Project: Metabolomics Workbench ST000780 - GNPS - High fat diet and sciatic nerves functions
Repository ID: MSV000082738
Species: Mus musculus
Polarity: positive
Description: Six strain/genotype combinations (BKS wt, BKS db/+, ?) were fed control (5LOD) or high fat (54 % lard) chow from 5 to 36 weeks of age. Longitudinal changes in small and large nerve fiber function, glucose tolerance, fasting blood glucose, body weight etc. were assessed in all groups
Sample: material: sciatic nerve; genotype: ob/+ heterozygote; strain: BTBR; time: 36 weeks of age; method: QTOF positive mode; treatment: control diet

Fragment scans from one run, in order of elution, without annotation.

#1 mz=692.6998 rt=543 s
Tall [> 50 %]: 692.702
Medium [10–50 %]: 59.063,577.519
Short [≤ 10 %]: 616.632,634.642,675.632

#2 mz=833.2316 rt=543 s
Tall [> 50 %]: 833.239
Medium [10–50 %]: 355.069,691.649,692.651
Short [≤ 10 %]: 184.074,221.084,281.051,282.051,356.070,416.034,429.091,430.088,504.112,689.640,690.646

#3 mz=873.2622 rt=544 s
Tall [> 50 %]: 873.260
Medium [10–50 %]: 184.072,195.035,687.627,688.631
Short [≤ 10 %]: 59.063,116.967,185.075,186.080,573.494,575.493,591.504,599.527,601.510,815.681,821.620,834.635,852.631,852.649,855.708,858.697,865.717,866.654,869.893,870.697,871.703

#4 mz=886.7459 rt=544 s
Tall [> 50 %]: 886.738
Medium [10–50 %]: 339.289,425.398,573.487,589.482,615.496,689.641,707.650,868.746,869.715
Short [≤ 10 %]: 575.497,587.462,591.496,599.501,688.686,705.689,706.695,851.704

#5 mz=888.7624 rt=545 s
Tall [> 50 %]: 853.725,888.756
Medium [10–50 %]: 571.469,573.483,575.500,589.476,599.501,601.517,703.657
Short [≤ 10 %]: 591.495,597.481,617.509,689.642,691.650,830.661,835.714,871.730

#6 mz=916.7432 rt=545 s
Tall [> 50 %]: 858.692
Medium [10–50 %]: 881.750
Short [≤ 10 %]: 184.073,569.331

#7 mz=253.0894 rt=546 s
Tall [> 50 %]: 116.968,195.037
Medium [10–50 %]: 59.063
Short [≤ 10 %]: 134.979,253.091

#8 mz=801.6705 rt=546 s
Tall [> 50 %]: 801.678
Medium [10–50 %]: 184.074,783.657
Short [≤ 10 %]: 59.062,264.267,265.272,577.518,603.588,621.604,639.620,660.603,766.657

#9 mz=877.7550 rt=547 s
Tall [> 50 %]: 877.755
Medium [10–50 %]: 692.653,842.717
Short [≤ 10 %]: 59.063,559.473,560.470,562.479,575.494,576.507,578.508,578.534,586.495,588.506,604.478,689.622,690.644,691.644,824.720,874.616,874.949

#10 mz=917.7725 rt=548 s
Tall [> 50 %]: 859.696,917.782
Medium [10–50 %]: 602.522,882.762,900.773
Short [≤ 10 %]: 184.073,601.513,618.515,620.537,858.691

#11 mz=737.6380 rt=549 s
Tall [> 50 %]: 737.633
Medium [10–50 %]: 59.062,619.506
Short [≤ 10 %]: 178.999,180.001,323.222,337.241,432.291,465.384,563.434,579.528,579.554,591.463,677.538,684.562,684.577,702.579,702.615,720.495,720.599

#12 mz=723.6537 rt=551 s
Tall [> 50 %]: 423.346,424.349,604.537
Medium [10–50 %]: 603.530
Short [≤ 10 %]: 265.252,422.334,425.364,426.367,438.366,550.485,590.525,608.564,706.611,721.301

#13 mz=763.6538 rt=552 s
Tall [> 50 %]: 763.644
Medium [10–50 %]: 59.063,184.073
Short [≤ 10 %]: 185.076,195.033,310.309,339.282,463.382,576.490,578.526,646.644,664.644,664.657,746.544,746.593,746.678,761.156

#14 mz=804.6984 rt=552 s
Tall [> 50 %]: 689.643
Medium [10–50 %]: 184.073,575.503,769.613
Short [≤ 10 %]: 100.114,483.386,619.560,787.609

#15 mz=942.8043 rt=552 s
Tall [> 50 %]: 942.802
Medium [10–50 %]: 882.621,884.699
Short [≤ 10 %]: 100.111,184.076,337.275,357.302,549.474,562.406,569.318,577.515,599.518,601.531,617.509,643.517,645.532,838.615,839.580,882.666,884.735,894.647,895.680,907.755,907.789,924.651,925.591,925.610,925.798

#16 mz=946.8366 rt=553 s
Tall [> 50 %]: 946.836
Short [≤ 10 %]: 59.064,83.090,100.112,184.073,195.035,253.090,254.090,504.341,573.481,590.478,615.490,693.552,752.545,847.699,859.676,872.747,873.731,888.688,894.678,894.732,895.713,902.654,910.659

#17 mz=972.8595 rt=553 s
Tall [> 50 %]: 972.852
Medium [10–50 %]: 873.706
Short [≤ 10 %]: 100.113,184.074,825.575,872.708,912.604,912.661,928.662

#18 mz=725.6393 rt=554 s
Tall [> 50 %]: 725.636
Medium [10–50 %]: 59.063
Short [≤ 10 %]: 100.114,427.361,606.535,627.526,707.708

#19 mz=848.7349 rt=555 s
Tall [> 50 %]: 184.073,575.489,663.618
Medium [10–50 %]: 185.076,195.035,549.448,577.488,661.609,662.615,790.623,831.714
Short [≤ 10 %]: 186.077,551.451,551.475,576.502,844.693,845.999

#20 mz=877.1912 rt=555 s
Tall [> 50 %]: 691.647,872.708
Medium [10–50 %]: 184.073,690.644,858.684,858.718,859.697,873.708,877.196
Short [≤ 10 %]: 185.076,186.078,504.351,577.522,590.448,603.529,605.535,608.453,689.655,692.643,697.609,836.618,869.918

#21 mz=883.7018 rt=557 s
Tall [> 50 %]: 872.709,883.711
Medium [10–50 %]: 184.074
Short [≤ 10 %]: 711.630,835.619,873.714

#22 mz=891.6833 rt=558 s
Tall [> 50 %]: 856.747
Medium [10–50 %]: 573.486,574.490,575.504,576.506,601.514,602.523,874.759,891.688
Short [≤ 10 %]: 578.521,592.500,599.503,600.506,603.532,604.536,838.732

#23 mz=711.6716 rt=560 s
Tall [> 50 %]: 438.364,578.520
Medium [10–50 %]: 59.063,409.332,410.334,411.345,412.350,437.362,577.519,606.549
Short [≤ 10 %]: 550.489

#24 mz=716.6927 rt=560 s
Tall [> 50 %]: 716.688
Medium [10–50 %]: 59.063

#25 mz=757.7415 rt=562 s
Tall [> 50 %]: 757.745
Medium [10–50 %]: 100.113,675.587
Short [≤ 10 %]: 83.087,184.073,337.245,338.247,577.573,697.591,698.485,739.630,739.656

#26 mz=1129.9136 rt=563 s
Tall [> 50 %]: 689.645,1112.876
Medium [10–50 %]: 326.269,605.549,661.613,1129.904
Short [≤ 10 %]: 354.302,410.362,935.745

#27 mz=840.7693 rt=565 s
Tall [> 50 %]: 549.486,551.501
Medium [10–50 %]: 805.724,823.737,840.761
Short [≤ 10 %]: 567.492,781.622

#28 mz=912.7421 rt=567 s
Tall [> 50 %]: 912.752
Medium [10–50 %]: 613.485,825.568,894.777,895.735
Short [≤ 10 %]: 184.073,259.211,341.299,543.309,575.507,589.480,591.487,597.479,599.501,601.521,603.529,615.496,630.342,714.708,732.709,732.737,795.684,852.591,853.598,877.719,877.782,894.678,895.805

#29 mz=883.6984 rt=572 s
Tall [> 50 %]: 872.709
Medium [10–50 %]: 184.073
Short [≤ 10 %]: 711.629,835.615

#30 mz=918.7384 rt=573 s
Tall [> 50 %]: 601.518,883.774
Medium [10–50 %]: 603.534,619.523,901.782
Short [≤ 10 %]: 573.488,575.501,605.543,618.515,831.582,865.758
